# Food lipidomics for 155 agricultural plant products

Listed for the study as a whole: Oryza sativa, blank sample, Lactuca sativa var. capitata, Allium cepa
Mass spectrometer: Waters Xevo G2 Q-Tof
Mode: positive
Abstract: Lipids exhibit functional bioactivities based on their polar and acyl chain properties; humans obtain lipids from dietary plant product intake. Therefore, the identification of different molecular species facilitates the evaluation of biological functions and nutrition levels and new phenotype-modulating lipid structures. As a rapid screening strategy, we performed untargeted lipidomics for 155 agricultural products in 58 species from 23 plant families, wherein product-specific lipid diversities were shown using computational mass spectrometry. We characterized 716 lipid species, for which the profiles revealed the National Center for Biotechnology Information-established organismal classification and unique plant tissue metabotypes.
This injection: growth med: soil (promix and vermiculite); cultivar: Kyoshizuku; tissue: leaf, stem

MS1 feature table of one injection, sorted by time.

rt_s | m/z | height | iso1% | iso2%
272 | 571.443 | 1.1e3 | - | -
272 | 981.614 | 4.3e2 | - | -
273 | 965.575 | 1.7e3 | - | -
273 | 801.615 | 1.7e3 | - | -
273 | 887.549 | 7.6e2 | - | -
275 | 708.555 | 1.7e3 | - | -
275 | 815.611 | 1.0e3 | - | -
275 | 1009.628 | 3.8e2 | - | -
278 | 808.578 | 1.7e3 | 56 | -
278 | 734.587 | 1.2e3 | - | -
278 | 963.577 | 9.9e2 | - | -
278 | 917.568 | 9.8e2 | - | -
278 | 817.578 | 5.2e2 | - | -
278 | 806.566 | 4.2e2 | - | -
280 | 734.560 | 1.5e3 | - | -
280 | 945.577 | 1.3e3 | - | -
280 | 968.550 | 1.1e3 | - | -
280 | 995.647 | 9.5e2 | - | -
281 | 844.654 | 1.6e3 | 73 | -
281 | 770.578 | 1.4e3 | - | -
281 | 595.520 | 9.7e2 | - | -
281 | 842.632 | 7.7e2 | - | -
281 | 128.107 | 6.0e2 | - | -
281 | 947.577 | 4.9e2 | - | -
283 | 171.152 | 7.3e2 | - | -
283 | 711.477 | 4.6e2 | - | -
284 | 149.020 | 4.9e2 | - | -
284 | 427.376 | 3.9e2 | - | -
286 | 910.679 | 1.2e3 | - | -
286 | 966.572 | 1.2e3 | - | -
286 | 920.594 | 8.5e2 | - | -
286 | 554.447 | 4.5e2 | - | -
288 | 954.528 | 5.7e2 | - | -
290 | 503.411 | 9.3e2 | - | -
290 | 597.472 | 6.1e2 | - | -
290 | 964.591 | 5.5e2 | - | -
290 | 811.609 | 5.1e2 | - | -
290 | 567.414 | 4.3e2 | - | -
292 | 648.550 | 1.2e3 | - | -
292 | 571.455 | 8.4e2 | - | -
292 | 830.636 | 5.0e2 | - | -
294 | 675.573 | 1.2e3 | - | -
294 | 571.444 | 1.0e3 | - | -
294 | 662.552 | 8.8e2 | - | -
294 | 932.592 | 5.4e2 | - | -
294 | 845.596 | 5.1e2 | - | -
294 | 765.619 | 4.6e2 | - | -
296 | 551.419 | 1.7e3 | - | -
296 | 896.667 | 1.4e3 | - | -
296 | 778.627 | 1.2e3 | - | -
296 | 951.576 | 8.8e2 | - | -
296 | 149.025 | 8.1e2 | - | -
296 | 691.509 | 5.7e2 | - | -
296 | 279.162 | 3.7e2 | - | -
296 | 568.402 | 3.7e2 | - | -
298 | 842.672 | 9.3e2 | - | -
298 | 864.577 | 7.4e2 | - | -
298 | 897.684 | 6.9e2 | - | -
298 | 715.512 | 5.8e2 | - | -
299 | 661.554 | 7.9e2 | - | -
300 | 998.722 | 1.7e3 | - | -
300 | 924.700 | 1.6e3 | - | -
300 | 828.639 | 7.7e2 | - | -
300 | 1015.743 | 7.2e2 | - | -
300 | 1017.756 | 3.7e2 | - | -
300 | 963.599 | 3.6e2 | - | -
302 | 391.291 | 1.1e3 | - | -
302 | 769.578 | 9.0e2 | - | -
302 | 947.587 | 5.3e2 | - | -
302 | 854.650 | 3.5e2 | - | -
303 | 832.705 | 1.1e3 | - | -
303 | 151.124 | 6.5e2 | - | -
303 | 889.526 | 4.3e2 | - | -
303 | 792.558 | 3.4e2 | - | -
305 | 651.561 | 1.7e3 | - | -
305 | 712.489 | 1.7e3 | - | -
305 | 762.608 | 1.5e3 | - | -
305 | 811.592 | 1.1e3 | - | -
305 | 947.568 | 6.7e2 | - | -
307 | 594.470 | 6.1e2 | 58 | -
307 | 183.148 | 4.2e2 | - | -
308 | 924.524 | 1.6e3 | - | -
308 | 714.511 | 1.5e3 | - | -
308 | 170.130 | 1.1e3 | - | -
308 | 710.469 | 9.3e2 | - | -
308 | 848.601 | 4.3e2 | - | -
308 | 718.537 | 3.4e2 | - | -
308 | 846.643 | 3.4e2 | - | -
309 | 169.134 | 1.2e3 | - | -
309 | 688.480 | 1.2e3 | 38 | -
309 | 577.506 | 1.1e3 | - | -
309 | 847.681 | 5.7e2 | - | -
309 | 878.666 | 5.7e2 | - | -
309 | 535.438 | 3.8e2 | - | -
309 | 129.104 | 3.8e2 | - | -
310 | 804.651 | 1.7e3 | - | -
310 | 1214.820 | 7.0e2 | - | -
313 | 862.616 | 8.1e2 | - | -
315 | 1463.977 | 9.6e2 | - | -
316 | 615.240 | 1.0e3 | - | -
316 | 897.322 | 7.9e2 | - | -
316 | 897.770 | 4.0e2 | - | -
316 | 878.638 | 3.8e2 | - | -
321 | 612.488 | 1.3e3 | - | -
321 | 601.515 | 1.0e3 | - | -
321 | 712.505 | 9.7e2 | - | -
321 | 619.522 | 9.3e2 | - | -
321 | 680.617 | 7.1e2 | - | -
321 | 916.526 | 5.5e2 | - | -
321 | 460.365 | 4.7e2 | - | -
321 | 1565.017 | 3.6e2 | 106 | -
323 | 785.587 | 1.3e3 | - | -
323 | 863.621 | 3.7e2 | - | -
325 | 779.549 | 1.1e3 | - | -
325 | 597.443 | 1.1e3 | - | -
325 | 781.555 | 1.0e3 | - | -
325 | 761.591 | 8.1e2 | - | -
325 | 760.553 | 7.6e2 | - | -
325 | 711.469 | 4.6e2 | - | -
325 | 689.504 | 4.4e2 | - | -
327 | 567.415 | 6.9e2 | - | -
327 | 857.609 | 5.7e2 | - | -
329 | 562.536 | 1.3e3 | - | -
329 | 191.108 | 1.3e3 | - | -
329 | 170.128 | 1.1e3 | - | -
329 | 876.532 | 9.9e2 | - | -
329 | 711.488 | 4.3e2 | - | -
329 | 595.480 | 4.1e2 | - | -
331 | 903.572 | 1.1e3 | - | -
331 | 597.478 | 1.0e3 | - | -
331 | 427.378 | 6.1e2 | - | -
331 | 965.597 | 5.0e2 | - | -
334 | 803.623 | 7.3e2 | - | -
336 | 908.519 | 1.3e3 | - | -
336 | 874.584 | 6.7e2 | - | -
336 | 917.517 | 3.6e2 | - | -
338 | 873.644 | 1.0e3 | - | -
338 | 909.511 | 7.4e2 | - | -
340 | 690.504 | 1.4e3 | - | -
340 | 568.426 | 1.2e3 | - | -
340 | 896.721 | 8.2e2 | - | -
340 | 1074.734 | 7.5e2 | - | -
340 | 831.674 | 5.7e2 | - | -
340 | 114.090 | 4.7e2 | - | -
342 | 714.508 | 1.3e3 | - | -
342 | 1192.843 | 8.5e2 | - | -
344 | 815.741 | 1.2e3 | - | -
344 | 1002.766 | 1.1e3 | - | -
344 | 879.663 | 5.6e2 | - | -
344 | 137.105 | 3.6e2 | - | -
346 | 1002.751 | 1.3e3 | - | -
346 | 886.559 | 9.4e2 | - | -
346 | 882.637 | 6.5e2 | 87 | 75
346 | 850.587 | 4.0e2 | - | -
346 | 880.694 | 3.5e2 | - | -
347 | 760.586 | 1.5e3 | 41 | -
347 | 884.631 | 1.1e3 | - | -
347 | 962.757 | 9.5e2 | - | -
347 | 849.613 | 7.7e2 | - | -
347 | 573.489 | 5.7e2 | - | -
347 | 595.492 | 4.6e2 | - | -
349 | 149.931 | 1.2e3 | - | -
349 | 782.563 | 1.0e3 | - | -
349 | 896.702 | 5.7e2 | - | -
349 | 341.309 | 5.6e2 | - | -
349 | 129.104 | 4.9e2 | - | -
349 | 859.627 | 4.9e2 | - | -
349 | 806.536 | 4.5e2 | - | -
349 | 155.116 | 4.2e2 | - | -
349 | 207.155 | 3.4e2 | - | -
350 | 874.572 | 1.0e3 | - | -
350 | 812.604 | 6.6e2 | - | -
350 | 410.777 | 5.6e2 | - | -
350 | 792.552 | 5.3e2 | - | -
351 | 993.620 | 8.0e2 | - | -
351 | 896.546 | 6.9e2 | - | -
351 | 892.515 | 6.6e2 | - | -
351 | 1094.814 | 5.4e2 | - | -
351 | 844.625 | 5.4e2 | - | -
353 | 710.474 | 1.6e3 | - | -
353 | 785.557 | 9.2e2 | - | -
353 | 716.509 | 8.8e2 | - | -
353 | 706.630 | 7.0e2 | - | -
353 | 693.465 | 4.2e2 | - | -
354 | 640.588 | 1.7e3 | - | -
354 | 664.628 | 8.3e2 | - | -
356 | 714.501 | 1.6e3 | - | -
356 | 843.656 | 1.2e3 | - | -
356 | 169.134 | 1.1e3 | - | -
356 | 1003.768 | 9.4e2 | 34 | -
356 | 424.796 | 7.1e2 | 71 | -
356 | 914.741 | 4.9e2 | - | -
356 | 915.721 | 3.7e2 | - | -
356 | 954.750 | 3.7e2 | - | -
358 | 889.505 | 1.2e3 | - | -
358 | 610.465 | 4.3e2 | - | -
358 | 139.123 | 3.9e2 | - | -
358 | 1002.742 | 3.5e2 | - | -
360 | 801.654 | 9.3e2 | - | -
360 | 149.933 | 8.5e2 | - | -
